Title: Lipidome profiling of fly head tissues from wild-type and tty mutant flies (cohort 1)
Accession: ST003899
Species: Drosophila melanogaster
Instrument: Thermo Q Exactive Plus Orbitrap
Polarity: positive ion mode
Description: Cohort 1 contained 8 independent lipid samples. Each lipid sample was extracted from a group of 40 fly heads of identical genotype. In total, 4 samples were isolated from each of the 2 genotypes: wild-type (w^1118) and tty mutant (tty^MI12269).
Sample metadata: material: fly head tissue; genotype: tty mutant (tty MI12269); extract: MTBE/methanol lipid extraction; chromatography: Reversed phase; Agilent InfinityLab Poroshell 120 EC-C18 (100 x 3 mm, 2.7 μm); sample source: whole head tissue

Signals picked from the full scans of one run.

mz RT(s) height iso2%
384.347 561 5.7e4 -
588.469 561 5.3e4 -
341.305 562 1.7e5 -
330.300 562 9.8e4 -
314.341 562 6.1e4 -
424.363 562 2.7e5 -
399.358 562 1.3e5 -
323.294 562 7.9e4 -
606.376 562 6.3e4 -
397.201 563 1.1e5 -
571.461 563 5.3e4 -
387.310 563 7.9e4 -
668.311 563 6.9e4 -
331.224 563 5.5e4 -
399.394 564 1.3e5 -
455.457 564 7.2e4 -
414.358 565 2.9e5 -
441.441 565 1.0e5 -
570.457 565 1.5e5 -
376.318 566 2.6e5 -
326.269 568 3.7e5 -
353.264 568 7.1e4 -
307.224 568 6.0e4 -
355.190 568 1.3e5 -
476.300 568 6.7e4 -
380.337 569 2.4e5 -
583.324 569 1.2e5 -
387.366 569 1.1e5 -
493.327 569 6.1e4 -
534.364 569 2.5e5 -
656.347 569 1.2e5 -
372.217 569 1.0e5 -
319.299 569 1.0e5 -
363.310 569 8.4e4 -
527.435 569 6.4e4 -
363.228 569 5.6e4 -
327.272 570 1.1e5 -
347.220 570 9.3e4 -
354.336 570 7.3e4 -
740.441 570 6.5e4 -
726.426 570 5.6e4 -
386.363 570 5.4e5 -
475.297 570 1.9e5 -
313.158 570 1.7e5 -
408.345 570 1.5e5 -
674.439 570 1.1e5 -
931.580 570 9.2e4 -
539.319 571 1.8e5 -
498.257 571 4.0e5 -
601.335 571 1.1e5 -
344.316 572 1.0e5 -
534.296 572 9.4e4 -
441.283 572 5.5e4 -
393.181 572 2.5e5 -
526.431 572 2.4e5 -
492.324 572 1.4e5 -
391.130 572 1.2e5 -
304.321 572 8.6e4 -
552.261 572 7.6e4 -
473.468 572 7.0e4 -
576.418 572 6.8e4 -
384.216 572 6.1e4 -
929.560 573 3.2e5 -
384.278 573 1.1e5 -
527.317 573 7.8e4 -
400.379 573 6.4e4 -
436.282 573 4.1e5 -
313.274 573 3.6e5 -
492.249 573 3.3e5 -
398.232 573 3.0e5 -
440.280 573 1.7e5 -
951.542 573 1.3e5 -
430.389 573 1.2e5 -
355.284 573 5.6e4 -
315.253 573 5.4e4 -
307.263 573 5.3e4 -
339.289 574 2.4e5 -
478.281 574 1.0e5 -
555.413 574 6.9e4 -
526.314 575 2.7e5 -
306.300 575 8.4e4 -
338.269 575 1.1e5 -
952.545 575 6.6e4 -
406.389 576 6.9e4 -
633.396 576 6.7e4 -
532.408 576 5.3e4 -
528.393 576 3.9e5 -
550.375 576 5.7e4 -
336.311 577 4.5e5 -
319.284 577 3.5e5 -
545.341 577 2.4e5 -
316.284 577 1.5e5 -
304.256 577 9.7e4 -
567.355 577 7.3e4 -
482.405 577 2.7e5 -
460.313 577 6.9e4 -
632.392 578 1.5e5 -
320.279 578 1.2e5 -
505.267 578 9.1e4 -
531.405 579 2.6e5 -
464.358 579 2.1e5 -
314.269 579 1.5e5 -
335.294 579 7.5e4 -
436.261 579 8.1e4 -
321.326 579 5.2e4 -
303.253 580 5.3e5 -
465.296 580 2.5e5 -
397.379 580 1.1e5 -
385.154 581 1.2e5 -
319.224 581 8.4e4 -
560.311 581 6.0e4 -
363.172 581 3.3e5 -
453.442 581 2.7e5 -
423.431 581 1.5e5 -
439.383 581 7.5e4 -
371.101 581 7.0e4 -
465.361 581 6.4e4 -
583.234 581 5.4e4 -
325.235 582 3.7e5 -
343.211 582 1.8e5 -
327.174 582 1.6e5 -
408.230 582 1.6e5 -
639.321 582 1.0e5 -
448.193 582 8.8e4 -
428.304 582 8.3e4 -
516.357 582 1.9e5 -
481.294 582 1.1e5 -
348.347 582 8.2e4 -
480.425 582 7.3e4 -
439.426 583 3.7e5 -
438.379 583 3.3e5 -
459.310 583 2.3e5 -
392.373 583 9.2e4 -
333.242 583 7.2e4 -
524.452 583 6.2e4 -
977.558 583 5.8e4 -
510.355 583 4.3e5 -
375.305 583 2.1e5 -
374.303 583 2.0e5 -
955.576 583 1.6e5 -
560.383 583 1.2e5 -
933.594 584 3.6e5 19
509.334 584 1.1e5 -
393.315 584 9.1e4 -
546.415 584 6.4e4 -
436.399 584 5.5e4 -
353.269 584 1.3e5 -
650.439 585 1.6e5 -
472.331 585 1.4e5 -
982.595 585 1.3e5 -
320.316 585 9.1e4 -
332.201 585 9.1e4 -
340.293 585 6.1e4 -
581.429 585 6.0e4 -
532.337 585 5.8e4 -
959.610 586 4.7e5 20
488.355 586 2.4e5 -
462.298 586 1.7e5 -
375.250 586 7.6e4 -
321.206 586 7.0e4 -
518.264 586 2.9e5 -
402.279 586 5.7e4 -
376.308 587 6.7e4 -
486.346 587 6.3e4 -
353.130 587 2.0e5 11
1003.574 587 8.3e4 -
374.248 587 7.2e4 -
672.525 587 5.2e4 -
981.592 588 2.1e5 -
359.222 588 8.7e4 -
628.499 588 7.0e4 -
346.180 588 5.2e4 -
524.272 588 4.4e5 -
469.312 588 1.5e5 -
483.317 588 1.4e5 -
519.268 588 7.8e4 -
587.356 589 6.1e4 -
361.234 589 2.8e5 -
490.290 589 1.0e5 -
352.285 590 8.1e4 -
380.241 590 6.3e4 -
377.326 590 5.4e4 -
310.216 590 5.3e4 -
429.377 590 4.4e5 -
394.353 590 2.3e5 -
525.276 590 1.2e5 -
362.212 590 5.2e4 -
312.262 591 6.6e4 -
379.238 591 2.2e5 -
417.332 591 7.2e4 -
369.300 591 6.7e4 -
609.250 592 7.0e4 -
430.380 592 6.3e4 -
339.326 593 5.1e4 -
351.251 593 3.8e5 -
311.258 593 2.6e5 -
347.299 593 6.0e4 -
367.224 593 5.3e4 -
554.176 594 1.2e5 27
715.312 594 7.7e4 -
420.332 595 1.9e5 -
303.232 595 6.6e4 -
348.196 595 5.4e4 -
346.295 596 2.3e5 -
481.294 596 8.9e4 -
374.363 596 1.3e5 -
309.240 596 1.2e5 -
584.473 597 7.9e4 -
315.232 597 1.9e5 -
333.300 597 1.1e5 -
676.454 597 5.5e4 -
504.368 597 5.4e4 -
608.392 598 2.4e5 7
355.070 598 9.8e4 15
371.352 598 2.4e5 -
416.410 599 5.6e4 -
350.326 599 1.5e5 -
317.269 599 1.3e5 -
339.251 599 1.3e5 -
356.352 599 6.9e4 -
393.334 600 2.2e5 9
468.291 600 5.1e4 -
353.341 600 4.5e5 -
440.314 600 9.9e4 -
511.318 600 5.6e4 -
489.336 601 9.9e4 -
540.447 602 1.1e5 -
354.345 602 1.1e5 -
446.363 602 8.2e4 -
390.313 603 3.3e5 -
386.363 603 1.4e5 -
454.389 603 1.1e5 -
490.338 603 5.9e4 -
392.310 604 1.0e5 -
412.295 604 8.2e4 -
351.325 604 1.4e5 -
435.232 604 6.4e4 -
391.317 605 1.6e5 -
369.336 606 1.5e5 -
337.273 606 9.5e4 -
313.158 606 7.6e4 -
496.421 607 1.3e5 -
340.284 607 9.9e4 -
355.284 608 3.2e5 -
329.190 608 7.1e4 -
634.408 609 1.3e5 -
686.358 609 1.1e5 -
318.300 609 1.4e5 -
670.326 609 9.1e4 -
497.424 609 5.3e4 -
353.187 610 3.2e5 -
328.284 610 9.8e4 -
975.962 610 9.3e4 -
671.327 610 7.2e4 -
770.452 610 6.7e4 -
452.394 610 1.7e5 -
581.243 610 1.3e5 -
658.313 610 7.8e4 -
662.295 610 6.7e4 -
378.206 610 6.1e4 -
752.441 610 5.5e4 -
668.347 611 5.4e5 -
657.812 611 2.7e5 -
369.161 611 2.1e5 -
853.357 611 2.0e5 -
973.985 611 1.7e5 -
727.419 611 1.2e5 -
337.273 611 9.8e4 -
330.197 611 8.9e4 -
370.368 611 7.9e4 -
494.324 611 7.8e4 -
322.243 611 6.3e4 -
667.273 611 5.3e4 -
315.253 611 2.1e5 -
670.824 611 8.8e4 -
354.191 611 8.3e4 -
972.481 612 5.0e5 -
697.362 612 4.5e5 10
977.436 612 1.1e5 -
659.788 612 3.7e5 -
669.350 612 2.2e5 -
695.358 612 1.8e5 -
974.958 612 1.4e5 -
741.435 612 1.2e5 -
744.264 612 1.1e5 -
645.819 612 1.0e5 -
300.289 612 7.8e4 -
934.357 612 6.2e4 -
973.484 613 3.4e5 -
852.354 613 3.3e5 -
337.273 613 1.0e5 -
356.287 613 7.3e4 -
581.229 613 6.1e4 -
854.360 613 5.5e4 -
741.289 613 5.3e4 -
696.378 613 2.3e5 -
331.205 613 1.7e5 -
562.374 613 7.1e4 -
365.341 613 5.3e4 -
664.796 613 5.2e4 -
309.276 614 3.4e5 -
372.311 614 3.1e5 -
354.336 614 2.4e5 -
316.284 614 1.7e5 -
335.221 614 1.0e5 -
898.396 614 7.8e4 -
383.352 614 6.8e4 -
525.163 614 6.4e4 -
717.246 614 5.6e4 -
1019.502 614 5.3e4 -
377.266 614 2.7e5 -
646.320 614 6.3e4 -
515.351 615 1.8e5 -
304.321 615 1.3e5 -
537.333 615 1.0e5 -
427.389 615 7.2e4 -
363.228 615 6.9e4 -
442.389 617 1.2e5 -
337.273 617 6.7e4 -
506.476 617 5.9e4 -
376.342 618 1.4e5 -
330.300 618 8.9e4 -
452.322 618 5.8e4 -
505.473 619 1.3e5 -
311.164 619 5.8e4 -
892.561 619 5.4e4 -
441.441 619 5.1e4 -
355.340 619 6.3e4 -
516.441 619 6.2e4 -
546.353 620 1.6e5 -
375.310 620 6.0e4 -
451.318 620 1.5e5 -
530.457 620 6.5e4 -
376.318 620 5.3e4 -
383.331 621 5.4e4 -
408.368 623 1.6e5 -
669.332 623 6.6e4 -
307.274 623 5.2e4 -
305.248 624 1.1e5 -
638.336 624 8.6e4 -
443.352 624 1.1e5 -
354.300 624 6.0e4 -
499.339 625 7.7e4 -
408.360 625 7.4e4 -
520.280 625 5.8e4 -
611.266 625 5.7e4 -
326.305 626 8.0e4 -
394.345 626 8.0e4 -
371.101 626 5.5e4 -
494.173 626 5.3e4 -
526.288 626 2.7e5 -
464.313 626 6.8e4 -
347.316 627 5.2e4 -
445.331 627 1.4e5 -
332.280 627 7.4e4 -
505.309 628 3.2e5 -
474.322 628 5.5e4 -
318.191 631 7.1e4 -
541.367 632 2.9e5 6
563.349 632 1.3e5 -
623.317 632 5.1e4 -
427.321 633 2.0e5 -
317.188 633 1.6e5 -
722.431 633 9.9e4 -
643.292 633 6.1e4 -
467.313 633 1.5e5 -
411.304 633 6.8e4 -
323.196 634 1.8e5 -
708.415 634 9.2e4 -
369.240 634 6.6e4 -
666.368 634 5.2e4 -
462.357 634 1.6e5 -
348.275 634 1.5e5 -
628.195 634 7.6e4 34
428.324 634 6.7e4 -
374.307 634 6.6e4 -
320.258 634 5.3e4 -
348.311 635 4.5e5 -
367.336 635 9.8e4 -
354.270 636 1.8e5 -
329.190 637 9.1e4 -
349.237 638 2.2e5 -
343.169 638 5.2e5 4
361.180 638 5.1e5 -
395.331 638 4.1e5 -
316.178 638 2.3e5 -
508.340 638 1.3e5 -
383.162 638 1.2e5 -
399.136 638 1.1e5 -
331.169 638 9.8e4 -
353.151 638 6.2e4 -
436.342 638 5.4e4 -
377.320 639 1.6e5 -
309.164 639 1.2e5 -
313.159 639 6.2e4 -
443.316 639 1.8e5 -
327.337 640 8.1e4 -
654.368 640 5.8e4 -
496.340 641 5.4e4 -
444.319 641 5.3e4 -
